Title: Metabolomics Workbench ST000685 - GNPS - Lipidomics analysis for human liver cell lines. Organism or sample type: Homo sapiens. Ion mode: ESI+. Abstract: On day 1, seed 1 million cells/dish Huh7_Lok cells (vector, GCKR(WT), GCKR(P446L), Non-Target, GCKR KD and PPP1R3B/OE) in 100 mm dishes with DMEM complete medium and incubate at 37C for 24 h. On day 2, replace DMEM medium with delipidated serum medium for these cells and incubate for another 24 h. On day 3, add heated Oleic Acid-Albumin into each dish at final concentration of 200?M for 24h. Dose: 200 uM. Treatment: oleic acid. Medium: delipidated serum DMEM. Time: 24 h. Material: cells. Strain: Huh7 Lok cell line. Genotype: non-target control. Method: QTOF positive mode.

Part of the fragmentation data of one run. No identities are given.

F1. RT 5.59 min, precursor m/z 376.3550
88.114 20
256.963 146
274.973 45
316.163 50
376.353 999

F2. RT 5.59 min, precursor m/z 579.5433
69.072 6
253.253 6
281.294 23
282.278 108
295.275 33
296.260 52
299.306 33
301.140 183
301.167 9
309.327 25
310.310 25
313.287 11
323.307 49
324.290 99
324.319 6
327.339 13
341.319 58
380.284 9
433.298 10
517.327 8
579.544 999

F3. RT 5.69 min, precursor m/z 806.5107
184.072 103
185.075 18
186.076 8
370.174 18
588.341 16
623.500 15
665.518 26
719.462 8
747.493 14
803.920 7
803.952 6
806.510 999

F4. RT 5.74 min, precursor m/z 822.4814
184.071 34
195.008 11
339.287 10
540.203 61
554.484 25
566.219 77
577.513 12
579.535 139
581.454 12
627.517 16
637.517 212
639.492 66
639.513 45
639.595 16
678.474 17
713.554 30
735.429 35
737.548 86
740.515 33
740.541 13
740.564 29
753.523 18
762.521 13
763.433 27
763.488 150
764.519 40
804.510 27
822.477 999

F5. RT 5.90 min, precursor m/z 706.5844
184.072 332
185.075 126
186.076 116
187.078 19
688.570 13
706.584 999

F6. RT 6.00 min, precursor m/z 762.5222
184.072 172
573.484 40
577.518 999
579.495 62
621.487 75
703.486 63

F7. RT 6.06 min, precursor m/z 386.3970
58.066 11
109.101 10
133.100 8
147.118 19
161.131 9
243.207 11
282.317 145
284.330 225
298.303 13
300.328 153
300.352 17
321.217 9
368.354 26
368.387 263
369.350 149
369.367 19
369.393 24
386.399 999

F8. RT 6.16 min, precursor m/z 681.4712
119.085 256
133.065 11
184.072 12
557.513 22
563.341 10
566.506 10
621.416 10
639.404 8
663.469 21
681.473 999

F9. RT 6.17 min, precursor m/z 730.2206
184.072 999
185.076 63
522.525 31
546.513 32
547.518 49
668.497 31
670.508 41
671.507 116
705.591 45
727.571 85

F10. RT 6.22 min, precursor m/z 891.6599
184.072 108
341.304 99
342.309 47
343.310 38
567.553 71
629.549 170
630.552 247
631.555 999
706.586 42
831.520 47
832.584 87
833.586 976
891.650 596

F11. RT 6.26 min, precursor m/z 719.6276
184.073 999
185.076 399
186.077 168
701.585 45

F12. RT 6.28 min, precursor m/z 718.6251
124.999 36
184.073 999
185.076 275
700.582 53
716.277 30

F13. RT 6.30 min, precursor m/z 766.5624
579.534 177
580.537 183
581.541 999
623.503 48
624.507 54
625.510 506

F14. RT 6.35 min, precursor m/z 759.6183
125.000 66
184.073 999
185.075 433
757.128 95

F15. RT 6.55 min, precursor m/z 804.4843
184.072 102
343.191 36
377.303 16
413.268 16
414.267 14
457.202 64
475.205 11
475.224 17
479.185 20
500.246 15
502.325 13
503.328 11
505.349 26
599.500 23
603.526 11
605.546 26
619.565 227
621.480 182
649.518 37
663.532 125
663.939 11
745.474 166
746.567 242
761.441 260
796.571 12
804.492 999

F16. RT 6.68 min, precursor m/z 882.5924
146.982 6
282.038 6
478.326 24
504.343 14
528.336 7
540.302 12
576.302 11
579.531 15
600.312 18
601.515 20
602.313 11
626.315 28
627.546 11
673.509 8
677.549 25
699.532 122
756.546 18
763.447 6
763.470 7
797.501 9
800.590 9
822.531 57
823.520 144
882.593 999

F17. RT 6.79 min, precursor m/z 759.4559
184.072 999
185.076 100

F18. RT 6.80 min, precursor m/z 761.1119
124.999 58
184.073 999
185.075 289
759.139 66

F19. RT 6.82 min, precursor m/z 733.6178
184.073 491
733.623 999

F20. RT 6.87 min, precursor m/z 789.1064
124.999 37
184.073 999
185.075 356
186.077 191
787.597 48

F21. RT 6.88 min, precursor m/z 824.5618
162.954 20
184.072 53
603.535 10
641.491 10
651.532 71
765.482 191
824.555 999

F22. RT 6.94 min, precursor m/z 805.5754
184.072 24
445.272 9
504.276 10
504.345 220
505.350 22
523.317 19
530.361 11
577.520 7
603.536 46
604.535 14
605.542 14
620.575 12
664.448 57
664.533 13
664.943 22
666.293 16
718.541 13
746.557 7
765.482 22
802.995 9
805.576 999

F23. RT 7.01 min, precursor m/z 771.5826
184.072 32
342.308 53
343.312 39
628.536 219
629.541 157
630.545 999

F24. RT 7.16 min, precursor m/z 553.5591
252.268 54
253.271 49
264.268 499
265.272 533
282.279 70
283.282 77
505.519 32
517.517 124
535.528 999

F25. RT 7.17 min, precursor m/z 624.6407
88.113 317
281.295 16
282.279 32
299.305 19
537.535 111
622.638 15
624.641 999

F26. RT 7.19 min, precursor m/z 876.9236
340.393 976
537.534 130
876.922 999

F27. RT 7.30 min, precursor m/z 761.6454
184.073 999
185.076 130

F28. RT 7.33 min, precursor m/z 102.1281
58.067 86
60.047 592
60.083 337
74.098 50
102.129 999

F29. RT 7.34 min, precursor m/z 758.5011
125.001 24
179.984 37
184.073 788
445.205 51
617.551 675
715.466 193
756.075 38
756.127 36
758.508 999

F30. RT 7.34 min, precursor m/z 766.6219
125.000 14
184.073 258
185.075 52
186.076 54
339.286 14
510.356 9
579.531 16
580.532 19
581.543 37
603.533 16
625.520 81
707.517 9
723.491 31
762.595 32
762.617 36
766.614 999
